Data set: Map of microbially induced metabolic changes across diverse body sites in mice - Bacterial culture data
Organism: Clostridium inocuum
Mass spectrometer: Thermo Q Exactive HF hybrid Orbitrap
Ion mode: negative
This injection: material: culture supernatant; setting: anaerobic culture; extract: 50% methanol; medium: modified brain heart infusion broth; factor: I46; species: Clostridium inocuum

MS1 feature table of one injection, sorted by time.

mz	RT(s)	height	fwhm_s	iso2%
526.636	407	1.0e4	3	-
318.808	407	9.4e3	11	-
336.787	408	8.1e4	13	-
294.802	408	7.2e4	14	-
92.911	408	7.2e4	4	-
222.867	408	6.5e4	14	-
92.944	408	6.4e4	6	-
338.784	408	5.3e4	13	-
94.907	408	4.7e4	4	-
94.942	408	4.1e4	6	-
396.742	408	3.2e4	10	-
162.800	408	3.2e4	4	-
237.100	408	2.5e4	4	-
348.812	408	2.5e4	7	-
633.322	408	2.4e4	10	-
259.082	408	2.3e4	4	-
340.781	408	1.9e4	9	-
174.864	408	1.8e4	15	-
366.178	408	1.6e4	4	-
408.722	408	1.5e4	4	-
398.739	408	1.4e4	9	-
450.706	408	1.2e4	9	-
406.771	409	1.7e4	9	-
357.213	409	1.5e4	4	-
257.077	409	5.5e4	4	-
344.818	409	4.5e4	8	-
453.192	409	3.1e4	4	-
102.937	409	3.1e4	6	-
102.976	409	1.8e4	3	-
402.777	409	1.8e4	8	-
290.927	409	1.6e4	3	-
430.776	409	1.5e4	7	-
464.729	409	1.1e4	7	-
512.659	409	1.0e4	8	-
478.706	409	9.4e3	6	-
124.885	409	9.4e3	9	-
346.815	410	5.3e4	9	-
235.108	410	3.9e4	6	-
404.774	410	2.6e4	9	-
420.748	410	1.7e4	9	-
488.735	410	1.1e4	6	-
432.773	410	1.0e4	5	-
418.751	410	9.9e3	6	-
257.956	411	8.8e4	3	-
112.963	411	6.9e4	8	-
330.202	411	2.7e4	6	-
282.822	411	2.2e4	11	-
130.874	411	1.4e4	9	-
462.732	411	1.3e4	6	-
446.020	411	1.1e4	10	-
104.933	411	1.1e4	16	-
422.745	411	1.1e4	7	-
259.953	411	1.1e4	3	-
208.934	411	1.0e4	3	-
188.045	411	8.7e4	4	-
441.187	411	8.6e4	5	38
312.863	411	7.9e4	8	-
356.844	411	7.8e4	6	-
364.197	411	6.0e4	3	-
290.854	411	5.7e4	8	-
293.149	411	5.4e4	6	-
419.205	411	5.0e4	5	34
417.216	411	4.6e4	6	-
314.860	411	4.4e4	8	-
61.988	411	3.8e4	10	-
351.076	411	3.4e4	4	-
414.803	411	3.3e4	7	-
310.149	411	3.2e4	2	-
362.789	411	3.1e4	6	-
190.042	411	2.7e4	4	-
370.821	411	2.6e4	7	-
586.239	411	2.4e4	8	30
556.311	411	2.2e4	7	-
509.174	411	2.1e4	4	-
499.145	411	2.1e4	5	-
416.800	411	1.7e4	6	-
501.142	411	1.7e4	4	-
482.790	411	1.6e4	5	-
428.779	411	1.4e4	6	-
324.019	411	1.4e4	9	-
229.155	411	1.4e4	13	-
74.962	411	1.4e4	10	-
472.761	411	1.3e4	6	-
141.967	411	1.2e4	8	-
426.828	411	1.1e4	8	-
277.019	411	1.1e4	4	-
392.006	411	1.1e4	9	-
328.837	411	1.1e4	7	-
298.061	411	1.0e4	5	-
364.876	412	9.4e4	8	-
451.215	412	8.3e4	5	-
354.847	412	6.4e4	6	-
366.873	412	5.3e4	8	-
459.226	412	5.0e4	12	-
388.062	412	4.9e4	10	-
146.982	412	4.4e4	9	-
112.962	412	4.1e4	3	-
380.850	412	4.1e4	7	-
422.834	412	3.6e4	6	-
448.837	412	3.1e4	7	-
286.176	412	3.1e4	7	-
424.831	412	3.1e4	5	-
382.847	412	2.8e4	7	-
372.818	412	2.6e4	8	-
412.806	412	2.6e4	6	-
256.901	412	2.6e4	12	-
300.883	412	2.5e4	8	-
296.064	412	2.3e4	7	-
247.111	412	2.3e4	7	-
358.841	412	2.0e4	8	-
519.202	412	1.9e4	5	-
438.808	412	1.9e4	7	-
456.049	412	1.7e4	10	-
440.805	412	1.7e4	7	-
390.059	412	1.7e4	18	-
323.134	412	1.4e4	4	-
490.821	412	1.4e4	6	-
148.979	412	1.4e4	10	-
450.834	412	1.3e4	9	-
480.793	412	1.3e4	6	-
364.786	412	1.2e4	6	-
508.792	412	1.2e4	6	-
374.831	412	1.2e4	6	-
280.112	412	1.2e4	2	-
506.795	412	1.2e4	7	-
104.973	412	1.1e4	10	-
306.844	412	9.9e3	6	-
384.225	412	9.5e3	4	-
498.764	412	9.4e3	7	-
470.764	412	9.3e3	6	-
111.020	413	4.2e4	4	-
155.009	413	3.9e4	3	-
157.870	413	2.8e4	3	-
232.896	413	2.5e4	11	-
336.167	413	1.8e4	13	-
492.818	413	1.3e4	6	-
302.161	413	1.0e4	4	-
434.860	414	3.1e4	7	-
150.055	414	1.6e4	27	-
254.904	415	8.7e4	10	-
432.863	415	4.4e4	7	-
316.873	415	3.0e4	11	-
384.860	415	2.5e4	11	-
500.850	415	2.2e4	9	-
516.824	415	1.7e4	7	-
186.917	415	1.7e4	13	-
338.865	415	1.3e4	8	-
518.821	415	1.1e4	5	-
297.972	415	1.1e4	9	-
452.847	415	1.0e4	7	-
510.879	415	5.1e4	7	-
324.888	415	3.5e4	10	-
526.853	415	3.3e4	7	-
180.066	415	2.4e4	6	-
392.876	415	2.2e4	9	-
460.863	415	1.9e4	8	-
502.847	415	1.8e4	6	-
112.976	415	1.7e4	8	-
459.994	415	1.4e4	9	-
568.837	415	1.3e4	5	-
406.852	415	1.3e4	9	-
584.811	415	1.0e4	6	-
390.879	416	6.9e4	8	-
458.866	416	5.1e4	8	-
130.957	416	5.0e4	32	-
112.962	416	3.9e4	3	-
129.975	416	1.8e4	31	-
512.876	416	1.5e4	7	-
474.839	416	1.3e4	9	-
303.971	416	1.3e4	10	-
214.048	416	1.2e4	8	-
318.870	416	1.1e4	10	-
152.977	416	9.9e3	20	-
460.229	416	9.8e3	11	-
527.981	416	9.7e3	5	-
334.048	417	8.8e4	5	-
596.267	417	6.3e4	6	-
402.035	417	5.7e4	5	-
344.003	417	4.6e4	7	-
578.866	417	3.0e4	7	-
280.907	417	2.7e4	18	-
292.985	417	2.4e4	15	-
453.924	417	2.3e4	11	-
594.840	417	1.8e4	7	-
553.983	417	1.3e4	5	-
368.032	417	1.3e4	16	-
419.137	417	1.3e4	3	-
350.022	417	1.3e4	5	-
418.009	417	1.2e4	7	-
528.850	417	1.2e4	8	-
274.021	417	1.2e4	10	-
487.124	417	1.1e4	3	-
646.853	417	1.1e4	7	-
542.827	417	1.0e4	6	-
595.968	417	9.7e3	5	-
130.059	417	9.6e3	7	-
580.863	417	9.4e3	7	-
196.946	417	8.0e4	21	-
84.990	417	8.0e4	8	-
536.881	417	7.2e4	11	-
